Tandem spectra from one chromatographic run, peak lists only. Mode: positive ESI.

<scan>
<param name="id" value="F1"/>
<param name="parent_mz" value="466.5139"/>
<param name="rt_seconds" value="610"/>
<moz>129.988 130.962 158.963 159.967 192.995 195.099 214.244 214.267 226.951 227.947 242.282 262.184 265.964 289.149 314.204 329.174 392.204 405.366 407.236 452.011 452.497 464.299</moz>
<height>78 62 100 57 37 43 48 39 77 39 44 59 39 45 54 39 26 45 50 37 40 48</height>
</scan>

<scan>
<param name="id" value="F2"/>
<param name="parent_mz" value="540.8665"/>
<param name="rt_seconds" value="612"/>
<moz>72.090 129.984 135.052 140.084 158.965 184.889 198.950 200.950 201.952 226.950 261.127 294.950 336.936 471.344 472.049 475.419 497.430 501.437 505.532 521.592 538.346 539.270</moz>
<height>6 7 10 9 8 5 8 100 6 21 8 6 10 8 6 9 8 6 7 6 6 8</height>
</scan>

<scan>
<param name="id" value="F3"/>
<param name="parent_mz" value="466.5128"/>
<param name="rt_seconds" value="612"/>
<moz>90.975 158.963 161.018 223.083 226.945 242.281 265.957 271.319 309.091 334.119 393.188 395.231 409.989 447.463 462.272</moz>
<height>61 73 54 42 55 100 30 38 42 63 61 57 49 59 30</height>
</scan>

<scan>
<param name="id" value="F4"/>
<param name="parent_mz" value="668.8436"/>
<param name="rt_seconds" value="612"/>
<moz>158.965 223.134 226.951 276.236 277.166 285.111 294.931 326.894 333.952 340.913 342.148 362.925 394.879 395.152 464.848 472.905 497.376 566.893 634.882 635.411 639.889 665.375</moz>
<height>18 20 100 19 24 21 19 21 18 19 16 40 20 20 20 16 21 18 19 23 17 20</height>
</scan>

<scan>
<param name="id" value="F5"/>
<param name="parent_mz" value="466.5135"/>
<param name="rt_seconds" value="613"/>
<moz>128.955 129.987 158.965 215.253 226.952 228.958 242.285 259.914 261.128 297.067 347.220 350.118 401.314 449.202 464.270 464.313 464.421</moz>
<height>73 61 51 62 100 47 40 61 51 59 53 42 43 30 51 32 18</height>
</scan>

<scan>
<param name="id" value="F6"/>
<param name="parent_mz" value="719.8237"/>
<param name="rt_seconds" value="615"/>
<moz>106.945 158.966 200.955 226.950 227.956 243.940 294.936 310.933 311.010 325.228 328.918 362.933 363.931 378.912 379.919 404.907 419.352 430.927 495.565 608.879 678.824 686.473</moz>
<height>10 22 10 100 10 12 24 23 12 12 10 16 10 20 10 10 15 19 11 11 14 11</height>
</scan>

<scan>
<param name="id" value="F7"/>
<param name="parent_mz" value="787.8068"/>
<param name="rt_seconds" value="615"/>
<moz>106.960 129.989 169.126 226.950 226.974 242.923 243.941 294.926 378.920 379.096 379.916 393.292 394.292 420.336 430.912 447.902 469.836 472.914 474.931 514.867 525.233 583.875</moz>
<height>21 30 19 100 18 19 22 21 32 25 19 35 25 20 39 19 24 24 19 19 21 18</height>
</scan>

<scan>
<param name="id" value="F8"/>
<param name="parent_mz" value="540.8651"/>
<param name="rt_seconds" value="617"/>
<moz>125.975 129.987 142.942 158.959 166.094 198.988 200.952 203.068 204.942 222.975 226.951 252.868 265.961 288.892 295.157 379.933 383.344 387.227 477.394 481.298 499.237 537.639</moz>
<height>8 6 10 16 8 6 100 6 8 8 21 7 8 7 7 7 6 11 5 7 5 6</height>
</scan>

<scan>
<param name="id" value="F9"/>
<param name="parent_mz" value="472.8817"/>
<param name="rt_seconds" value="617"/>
<moz>129.988 135.004 150.133 158.967 200.954 217.933 223.117 226.953 265.965 268.946 336.844 336.931 362.932 374.912 402.279 403.086 405.708 414.267 425.830 431.909 471.092 471.337</moz>
<height>11 18 11 14 100 14 13 15 12 11 11 28 14 11 12 13 17 14 14 12 13 18</height>
</scan>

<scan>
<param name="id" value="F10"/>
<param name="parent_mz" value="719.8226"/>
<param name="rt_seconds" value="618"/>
<moz>158.964 174.953 206.168 226.952 231.918 243.945 262.023 287.122 294.934 311.932 336.928 362.917 378.916 396.885 404.922 430.918 447.386 472.921 494.558 498.924 692.876 717.513</moz>
<height>33 13 12 100 11 13 12 15 12 19 13 18 26 11 11 13 12 11 19 11 11 12</height>
</scan>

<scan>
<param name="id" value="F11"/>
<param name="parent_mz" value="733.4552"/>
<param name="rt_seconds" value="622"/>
<moz>158.965 216.917 220.038 226.950 243.941 294.937 310.921 329.054 353.154 354.908 378.929 430.914 463.866 498.890 499.351 515.887 610.204 666.779 673.449 674.479 730.515 730.597</moz>
<height>34 19 18 100 15 18 21 17 16 16 15 46 16 34 19 20 16 16 25 15 15 16</height>
</scan>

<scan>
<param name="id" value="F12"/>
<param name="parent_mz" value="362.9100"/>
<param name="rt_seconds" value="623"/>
<moz>90.978 122.972 151.082 158.963 161.196 182.886 226.949 230.057 232.050 233.063 240.048 303.181 348.159 361.171</moz>
<height>16 7 14 100 11 5 35 28 15 16 28 15 12 12</height>
</scan>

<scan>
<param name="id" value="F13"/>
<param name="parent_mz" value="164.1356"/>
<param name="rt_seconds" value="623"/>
<moz>92.056 107.074 108.079 119.070 120.079 121.086 121.977 133.069 134.095 134.984 135.103 136.108 137.024 138.093 146.094 147.087 148.076 148.112 149.118 164.139</moz>
<height>9 8 11 9 17 26 7 4 100 3 100 31 4 8 12 9 9 8 18 28</height>
</scan>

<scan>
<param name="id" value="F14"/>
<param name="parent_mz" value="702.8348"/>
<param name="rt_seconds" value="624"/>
<moz>158.963 226.949 226.990 227.954 228.952 294.937 295.027 295.942 362.923 363.939 391.303 419.337 430.917 437.194 469.185 471.930 494.591 497.384 502.912 629.309 641.393 700.470</moz>
<height>14 100 4 8 4 13 4 4 27 7 4 5 11 4 4 4 4 4 5 4 5 5</height>
</scan>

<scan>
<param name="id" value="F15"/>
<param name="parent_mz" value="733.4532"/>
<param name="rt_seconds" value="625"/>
<moz>158.961 174.935 198.958 209.071 216.916 218.911 226.948 239.090 256.949 265.955 294.930 294.955 336.922 362.913 378.903 393.291 404.910 430.919 430.971 494.559 556.898 731.528</moz>
<height>18 11 12 12 13 11 100 11 11 14 12 13 11 25 14 12 18 33 12 18 11 18</height>
</scan>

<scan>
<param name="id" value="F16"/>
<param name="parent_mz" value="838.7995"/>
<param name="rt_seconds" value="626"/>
<moz>158.965 226.948 226.999 227.956 265.959 294.937 362.924 362.993 430.911 432.911 434.896 445.346 466.541 480.311 494.562 498.902 500.949 566.901 634.864 768.601 812.813 828.783</moz>
<height>30 99 10 9 9 27 100 12 99 11 8 8 12 10 11 31 8 29 10 9 9 9</height>
</scan>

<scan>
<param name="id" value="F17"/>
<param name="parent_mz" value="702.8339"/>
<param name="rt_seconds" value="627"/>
<moz>90.979 158.964 226.950 227.951 294.939 362.392 362.923 421.907 430.920 472.902 566.885 586.391 637.486</moz>
<height>3 11 100 11 11 3 27 4 10 3 4 3 3</height>
</scan>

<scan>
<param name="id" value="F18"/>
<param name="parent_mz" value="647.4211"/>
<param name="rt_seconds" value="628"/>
<moz>107.966 153.048 200.950 216.932 226.951 229.068 230.072 239.960 242.923 262.902 265.952 311.002 320.960 336.926 352.897 373.947 388.319 442.016 521.502 535.332 616.992 645.268</moz>
<height>29 32 33 36 100 38 31 33 34 40 37 30 29 38 36 42 32 41 38 32 34 34</height>
</scan>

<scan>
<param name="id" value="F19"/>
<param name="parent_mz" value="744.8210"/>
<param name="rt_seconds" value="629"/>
<moz>129.985 158.964 184.071 200.953 226.950 227.946 243.939 265.957 270.973 295.082 332.908 335.181 336.929 362.935 404.913 405.922 437.291 447.902 472.910 476.009 489.388 566.915</moz>
<height>12 19 23 100 44 12 11 18 12 13 11 11 47 18 26 12 11 16 20 12 13 12</height>
</scan>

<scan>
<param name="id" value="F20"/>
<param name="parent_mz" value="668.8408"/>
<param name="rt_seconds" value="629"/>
<moz>158.965 159.965 200.944 202.952 226.954 283.264 309.132 336.933 362.923 363.923 396.905 430.912 442.906 462.875 465.134 495.607 503.864 518.863 531.878 597.429 599.483 634.886</moz>
<height>21 16 37 15 100 15 15 22 25 17 15 61 16 29 17 17 19 14 18 14 14 46</height>
</scan>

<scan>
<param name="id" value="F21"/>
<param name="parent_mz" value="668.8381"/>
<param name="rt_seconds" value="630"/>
<moz>158.965 226.953 227.946 228.127 229.005 265.948 294.935 295.152 336.924 356.071 362.925 394.898 430.915 463.802 464.853 494.958 498.901 566.897 631.827 634.874 635.921 666.430</moz>
<height>19 100 11 14 13 13 13 13 14 14 40 15 69 14 14 11 21 19 13 12 14 16</height>
</scan>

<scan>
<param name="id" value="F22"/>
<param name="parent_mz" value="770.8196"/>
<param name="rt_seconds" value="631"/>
<moz>129.993 158.962 159.967 226.951 242.929 289.155 294.941 295.169 296.963 303.158 362.927 364.943 378.359 401.958 430.914 431.917 433.339 439.184 455.889 495.555 498.902 499.448</moz>
<height>12 25 8 100 8 9 29 9 8 9 66 9 10 8 57 12 8 8 8 13 11 9</height>
</scan>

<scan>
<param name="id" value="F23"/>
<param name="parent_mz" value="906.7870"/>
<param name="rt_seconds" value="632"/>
<moz>158.967 181.080 226.954 257.049 272.896 294.937 308.001 362.927 430.912 432.915 494.547 498.901 561.395 566.895 567.892 568.880 634.886 668.985 702.870 770.845 837.595 838.833</moz>
<height>6 6 42 7 6 10 8 38 100 12 6 37 8 25 6 6 8 7 18 8 6 7</height>
</scan>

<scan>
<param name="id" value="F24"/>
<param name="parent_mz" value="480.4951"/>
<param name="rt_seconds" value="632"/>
<moz>129.984 158.972 175.940 190.924 193.091 226.944 243.938 255.113 256.275 257.270 284.292 297.310 336.920 350.959 351.179 419.364 424.232 433.215 461.033 476.705 478.323 478.445</moz>
<height>75 100 66 95 71 80 92 71 76 93 73 56 73 56 83 47 78 97 42 49 66 64</height>
</scan>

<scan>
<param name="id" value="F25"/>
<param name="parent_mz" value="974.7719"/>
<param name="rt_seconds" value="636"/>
<moz>216.925 226.946 244.929 362.920 430.916 493.542 494.560 495.563 498.903 537.896 566.885 580.982 620.810 633.839 693.848 702.868 703.918 769.319 770.857 771.844 838.840 946.271</moz>
<height>17 54 16 16 27 17 100 17 19 15 24 15 13 16 15 45 12 14 17 15 29 13</height>
</scan>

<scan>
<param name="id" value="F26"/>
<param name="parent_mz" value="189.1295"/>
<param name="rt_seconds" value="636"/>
<moz>100.951 105.063 115.051 117.060 118.063 118.967 132.079 134.096 135.100 146.075 148.107 149.118 150.132 153.129 158.091 162.130 173.110 174.119 189.132</moz>
<height>6 9 9 6 8 10 9 100 7 8 6 45 14 5 7 11 9 9 7</height>
</scan>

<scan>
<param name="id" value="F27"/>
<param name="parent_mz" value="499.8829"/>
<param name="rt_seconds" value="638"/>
<moz>90.976 103.957 133.122 150.124 158.962 161.055 199.981 226.949 227.952 228.946 294.941 295.010 298.916 303.181 328.680 364.325 401.098 436.890 458.311 496.573 497.241 497.573</moz>
<height>11 6 5 5 100 6 5 49 10 5 7 4 10 5 4 7 4 4 5 6 4 6</height>
</scan>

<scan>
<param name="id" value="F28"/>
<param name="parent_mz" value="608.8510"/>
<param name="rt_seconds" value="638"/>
<moz>158.962 172.070 200.951 203.118 226.951 227.162 227.953 243.937 265.959 270.277 270.974 277.218 283.252 336.923 362.926 366.894 369.139 381.768 406.904 511.293 584.717 606.892</moz>
<height>17 15 100 17 43 14 16 17 38 17 12 13 11 37 25 14 11 11 12 13 12 12</height>
</scan>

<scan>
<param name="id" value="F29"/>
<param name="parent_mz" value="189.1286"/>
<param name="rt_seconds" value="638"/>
<moz>130.063 134.096 135.099 136.096 136.966 145.086 149.120 150.120 160.097 174.107 174.133 175.133</moz>
<height>11 100 4 7 7 14 31 12 10 8 15 8</height>
</scan>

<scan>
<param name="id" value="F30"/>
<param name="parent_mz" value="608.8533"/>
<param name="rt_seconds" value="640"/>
<moz>122.949 129.988 132.990 134.997 158.962 197.984 200.952 226.950 235.135 265.961 266.968 268.944 280.134 294.949 336.923 379.918 404.935 494.591 502.496 542.897 606.403 606.915</moz>
<height>11 10 9 10 19 12 100 41 11 19 8 9 8 11 20 9 13 9 9 9 10 10</height>
</scan>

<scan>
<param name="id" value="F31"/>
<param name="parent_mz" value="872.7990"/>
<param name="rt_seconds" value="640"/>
<moz>158.963 218.915 226.950 227.992 242.935 294.939 362.922 393.306 430.927 431.908 494.573 498.900 566.880 600.851 634.887 637.915 688.799 749.794 770.841 770.883 829.879 855.826</moz>
<height>20 19 100 28 23 13 16 13 20 16 17 42 23 14 16 14 19 20 17 14 14 20</height>
</scan>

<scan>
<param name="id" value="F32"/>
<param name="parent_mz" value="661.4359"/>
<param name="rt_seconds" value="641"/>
<moz>164.924 179.065 197.087 216.934 225.075 226.951 227.949 235.121 261.158 265.971 332.182 421.917 437.217 489.309 502.511 549.344 550.351 601.441 602.449 609.533 627.579 658.510</moz>
<height>24 22 23 29 100 55 28 26 24 27 21 27 24 23 23 67 29 31 23 22 22 28</height>
</scan>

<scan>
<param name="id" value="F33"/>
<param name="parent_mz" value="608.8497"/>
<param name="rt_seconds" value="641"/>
<moz>106.954 120.991 195.100 200.952 226.956 265.965 268.940 270.980 336.931 337.932 338.928 355.198 389.227 401.937 404.921 405.335 443.920 494.579 540.895 543.486 577.856 582.862</moz>
<height>14 13 11 100 36 16 14 30 85 13 13 13 12 34 16 16 12 11 12 12 11 11</height>
</scan>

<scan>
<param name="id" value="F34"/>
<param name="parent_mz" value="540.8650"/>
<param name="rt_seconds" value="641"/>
<moz>129.989 150.123 158.965 197.971 200.953 201.964 203.034 203.991 226.954 229.042 254.962 268.969 301.077 311.930 320.862 336.932 355.187 362.935 451.259 537.607 538.327 538.558</moz>
<height>23 13 26 23 100 21 13 12 44 14 13 16 17 10 16 8 11 9 20 16 17 14</height>
</scan>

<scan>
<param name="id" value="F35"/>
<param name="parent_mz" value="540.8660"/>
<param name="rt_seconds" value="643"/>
<moz>129.987 135.002 136.860 158.964 194.052 197.972 200.952 202.968 226.948 227.958 241.949 242.929 265.965 269.069 277.223 288.803 310.927 335.187 397.304 475.372 502.490 538.587</moz>
<height>18 34 12 18 21 27 100 11 44 17 10 14 17 12 12 17 17 15 16 10 16 12</height>
</scan>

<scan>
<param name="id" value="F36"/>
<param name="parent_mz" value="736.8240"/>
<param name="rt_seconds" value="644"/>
<moz>90.971 158.964 200.957 208.951 226.952 265.958 294.933 323.055 336.930 362.920 402.948 430.912 463.877 464.868 494.553 494.584 495.124 499.900 566.894 599.497 698.451 702.848</moz>
<height>11 23 13 15 100 22 11 12 11 12 12 14 13 12 12 13 10 10 13 10 10 26</height>
</scan>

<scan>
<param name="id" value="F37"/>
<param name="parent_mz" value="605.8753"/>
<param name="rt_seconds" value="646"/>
<moz>90.979 129.987 134.998 158.968 189.126 200.951 207.097 226.949 243.947 249.970 265.962 266.960 307.948 336.920 368.891 389.295 404.924 451.255 495.873 519.145 564.317 603.407</moz>
<height>11 13 16 21 13 100 14 64 12 16 59 14 12 14 12 12 11 13 11 12 16 20</height>
</scan>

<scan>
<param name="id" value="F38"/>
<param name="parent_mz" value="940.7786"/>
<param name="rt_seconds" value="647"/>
<moz>158.971 226.948 259.918 294.937 401.948 422.043 430.909 495.557 498.901 566.884 579.918 583.869 634.903 647.567 677.864 726.415 736.798 736.875 770.850 771.054 802.813 906.823</moz>
<height>15 100 16 32 24 13 13 19 48 28 14 13 23 12 13 17 15 15 20 16 13 13</height>
</scan>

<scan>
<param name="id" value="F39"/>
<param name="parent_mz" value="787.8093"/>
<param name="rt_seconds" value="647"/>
<moz>158.965 200.948 216.913 226.949 243.936 265.961 294.939 303.070 310.924 362.923 378.894 401.944 404.902 430.903 447.909 448.906 533.428 538.892 598.853 634.842 673.891 770.849</moz>
<height>9 14 11 100 21 22 12 10 14 17 19 13 15 13 17 16 14 12 9 11 14 13</height>
</scan>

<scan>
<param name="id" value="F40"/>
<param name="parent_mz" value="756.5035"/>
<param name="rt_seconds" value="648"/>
<moz>150.125 158.963 198.955 200.958 209.115 226.948 265.962 268.963 321.159 336.925 337.931 404.916 421.901 430.914 472.892 501.320 540.891 542.889 583.375 685.639 693.540 753.678</moz>
<height>21 26 19 18 18 100 30 21 22 19 19 26 18 33 28 22 24 20 22 21 19 21</height>
</scan>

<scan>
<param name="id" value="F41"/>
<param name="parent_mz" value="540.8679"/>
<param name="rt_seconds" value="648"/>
<moz>90.977 129.989 130.993 158.962 198.984 200.950 216.925 226.952 265.961 268.295 268.941 282.274 283.282 299.299 310.919 330.903 354.078 362.910 498.290 500.870 537.622 537.994</moz>
<height>13 16 12 27 12 100 10 23 13 12 11 15 15 9 13 12 11 10 12 12 12 11</height>
</scan>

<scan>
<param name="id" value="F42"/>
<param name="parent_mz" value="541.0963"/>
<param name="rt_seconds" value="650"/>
<moz>129.991 158.959 172.115 176.001 197.975 200.952 201.219 201.951 202.956 216.916 226.949 227.960 239.962 244.136 265.960 270.978 271.001 325.065 380.405 417.031 446.895 473.234</moz>
<height>13 26 11 10 15 100 14 11 12 19 13 16 13 12 18 11 14 15 14 15 11 13</height>
</scan>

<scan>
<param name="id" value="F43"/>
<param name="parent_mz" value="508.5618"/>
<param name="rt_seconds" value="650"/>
<moz>129.982 158.963 200.968 219.132 226.950 232.930 233.094 239.965 242.922 254.229 255.147 256.309 265.094 270.304 298.921 301.199 302.967 333.279 337.200 365.353 485.175 506.551</moz>
<height>48 62 100 65 98 54 48 56 49 70 63 46 57 65 44 46 49 53 53 46 51 43</height>
</scan>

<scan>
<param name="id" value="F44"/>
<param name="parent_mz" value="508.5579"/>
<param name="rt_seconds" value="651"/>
<moz>129.987 132.041 158.964 172.123 175.948 236.985 246.006 252.874 254.249 303.040 303.151 333.204 355.140 371.162 373.174 375.234 389.174 389.248 413.807 419.340 506.424 506.594</moz>
<height>80 87 82 100 64 77 64 61 74 79 69 61 66 69 74 69 85 64 72 66 66 92</height>
</scan>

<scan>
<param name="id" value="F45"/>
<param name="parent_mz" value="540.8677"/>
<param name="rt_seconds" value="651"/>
<moz>125.018 129.987 134.996 158.965 175.033 198.973 199.979 200.950 201.951 204.075 214.966 226.952 243.947 252.874 263.076 265.960 267.967 310.921 404.380 408.987 413.176 538.315</moz>
<height>16 20 16 21 19 17 17 100 15 18 16 42 22 21 18 16 16 17 20 18 16 21</height>
</scan>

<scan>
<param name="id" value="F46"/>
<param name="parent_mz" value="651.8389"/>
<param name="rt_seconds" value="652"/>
<moz>90.977 158.967 226.950 242.940 243.938 250.953 265.963 268.961 295.159 341.207 362.917 376.920 379.908 392.246 405.902 430.913 447.897 491.756 493.315 515.470 556.840 583.372</moz>
<height>12 21 100 13 24 14 13 12 11 11 17 11 13 12 12 13 13 14 12 11 11 11</height>
</scan>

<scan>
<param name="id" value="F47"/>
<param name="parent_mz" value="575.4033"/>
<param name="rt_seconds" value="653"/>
<moz>168.017 177.109 191.061 197.969 205.123 221.043 226.950 235.053 243.953 294.954 351.181 379.909 401.260 463.302 464.301 477.405 487.370 512.348 529.467 557.404 558.452 573.442</moz>
<height>31 26 29 29 30 34 100 25 39 27 38 27 26 93 51 27 31 39 29 37 35 31</height>
</scan>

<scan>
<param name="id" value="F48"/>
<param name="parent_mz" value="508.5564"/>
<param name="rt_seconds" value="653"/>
<moz>129.988 200.954 206.042 218.921 221.153 226.961 228.265 242.276 243.941 254.242 255.246 265.957 270.312 271.320 279.151 281.133 320.874 407.299 425.290 438.242 451.269 506.550</moz>
<height>52 100 77 57 68 96 49 65 55 71 57 46 68 88 45 46 46 62 49 64 71 49</height>
</scan>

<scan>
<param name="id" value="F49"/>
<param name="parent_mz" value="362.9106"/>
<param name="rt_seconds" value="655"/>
<moz>90.976 148.110 150.127 158.961 160.965 207.099 216.053 226.951 228.802 230.062 232.065 240.061 242.053 300.150 343.084</moz>
<height>29 20 21 100 13 23 15 58 6 28 25 14 20 24 11</height>
</scan>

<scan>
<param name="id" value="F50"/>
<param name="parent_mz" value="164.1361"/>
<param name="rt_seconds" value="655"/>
<moz>51.052 72.941 106.066 107.073 108.079 118.070 119.069 120.080 121.092 122.091 131.074 133.086 134.070 134.095 135.103 136.105 137.115 147.098 148.111 149.118 150.122</moz>
<height>4 4 4 6 7 8 5 13 13 5 6 5 4 70 100 5 5 5 23 17 9</height>
</scan>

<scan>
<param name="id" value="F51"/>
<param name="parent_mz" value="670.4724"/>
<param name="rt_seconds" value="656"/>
<moz>158.964 200.954 216.922 226.950 255.942 265.959 268.947 294.938 296.942 298.907 320.869 326.343 362.917 385.381 397.171 430.910 432.915 498.894 515.884 552.493 559.386 602.102</moz>
<height>17 8 10 100 9 15 15 22 15 10 12 11 25 9 8 8 9 15 10 10 8 9</height>
</scan>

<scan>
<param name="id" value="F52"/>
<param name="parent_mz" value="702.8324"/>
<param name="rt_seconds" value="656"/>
<moz>150.127 158.964 226.950 227.953 228.953 278.140 294.937 357.208 362.925 363.927 430.911 432.903 433.922 498.896 566.883</moz>
<height>3 14 100 7 4 3 14 3 30 3 25 4 6 6 5</height>
</scan>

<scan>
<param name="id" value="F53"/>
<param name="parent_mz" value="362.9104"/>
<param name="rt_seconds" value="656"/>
<moz>90.973 134.096 149.088 158.963 176.114 200.951 226.947 230.055 232.050 232.071 240.064 242.044 257.182 295.052 308.153 333.126 334.181 351.211</moz>
<height>36 21 18 100 6 18 62 7 19 24 16 25 17 16 12 14 20 22</height>
</scan>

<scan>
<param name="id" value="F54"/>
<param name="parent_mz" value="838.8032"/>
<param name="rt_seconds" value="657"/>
<moz>136.008 158.964 226.950 227.951 228.971 257.719 294.931 362.926 363.248 363.924 366.913 430.913 431.918 437.170 498.897 566.887 568.114 634.878 676.847 700.792 702.862 745.838</moz>
<height>5 7 66 9 6 5 20 50 5 23 6 100 8 5 22 16 5 6 5 6 8 5</height>
</scan>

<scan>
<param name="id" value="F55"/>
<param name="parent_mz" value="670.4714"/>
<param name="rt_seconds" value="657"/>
<moz>129.985 158.962 200.945 226.949 227.949 233.191 248.154 264.922 265.960 283.259 294.939 327.999 362.927 362.967 366.048 379.919 404.919 430.909 432.911 498.905 529.951 558.382</moz>
<height>13 28 23 100 12 11 15 13 43 11 11 11 43 11 11 11 11 16 13 14 11 19</height>
</scan>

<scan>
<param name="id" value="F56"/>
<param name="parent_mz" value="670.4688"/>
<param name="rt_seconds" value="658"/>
<moz>158.963 197.977 200.951 226.950 250.108 265.960 269.081 294.947 352.891 362.926 401.103 430.916 431.907 436.891 465.206 465.249 525.338 531.372 560.417 560.497 667.385 667.442</moz>
<height>43 13 11 100 13 13 11 12 10 41 10 10 21 14 10 10 13 10 16 10 16 12</height>
</scan>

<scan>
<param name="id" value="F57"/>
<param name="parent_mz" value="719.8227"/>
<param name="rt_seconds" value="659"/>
<moz>158.966 175.953 200.953 226.948 243.939 309.973 310.856 310.912 310.940 311.021 312.969 336.929 362.924 376.938 379.919 404.920 446.915 469.920 472.904 498.885 516.322 717.674</moz>
<height>32 14 15 100 47 14 17 13 13 13 15 14 70 14 21 14 26 17 22 14 15 17</height>
</scan>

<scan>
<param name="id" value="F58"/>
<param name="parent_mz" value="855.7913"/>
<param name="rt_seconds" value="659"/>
<moz>158.962 226.951 243.939 244.975 294.942 306.214 310.916 362.930 379.923 380.959 430.910 443.300 446.896 447.898 514.881 540.908 566.880 583.851 634.878 676.872 721.554 742.889</moz>
<height>46 100 14 14 13 15 13 35 23 16 24 18 18 19 14 16 25 15 14 25 15 14</height>
</scan>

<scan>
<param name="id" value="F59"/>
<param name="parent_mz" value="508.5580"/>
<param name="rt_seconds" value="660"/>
<moz>107.970 123.043 158.962 162.945 175.958 177.007 200.948 226.947 236.987 244.923 270.313 325.219 327.016 336.918 339.194 355.217 359.962 373.165 391.165 406.903 505.316 506.568</moz>
<height>75 67 48 73 50 77 69 55 42 70 100 51 50 45 52 49 49 54 51 61 54 70</height>
</scan>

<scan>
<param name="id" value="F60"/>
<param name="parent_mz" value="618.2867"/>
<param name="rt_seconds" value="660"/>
<moz>129.984 140.133 158.965 189.074 200.953 216.913 226.948 243.933 287.116 317.059 333.073 343.219 347.914 465.210 481.267 521.219 522.227 523.220 524.221 547.503 577.288 616.474</moz>
<height>30 17 24 13 14 14 29 14 14 14 31 16 21 18 14 100 46 47 15 14 26 14</height>
</scan>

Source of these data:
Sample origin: Acropora yongei
Mass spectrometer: maXis
Preparation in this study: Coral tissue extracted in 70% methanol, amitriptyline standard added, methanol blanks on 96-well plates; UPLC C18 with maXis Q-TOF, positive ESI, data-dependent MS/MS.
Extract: 70% methanol
Method: C18 UPLC, positive ESI, maXis Q-TOF
Material: coral tissue extract
Project: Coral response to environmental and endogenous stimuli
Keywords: coral, bleaching, growth, ontogeny
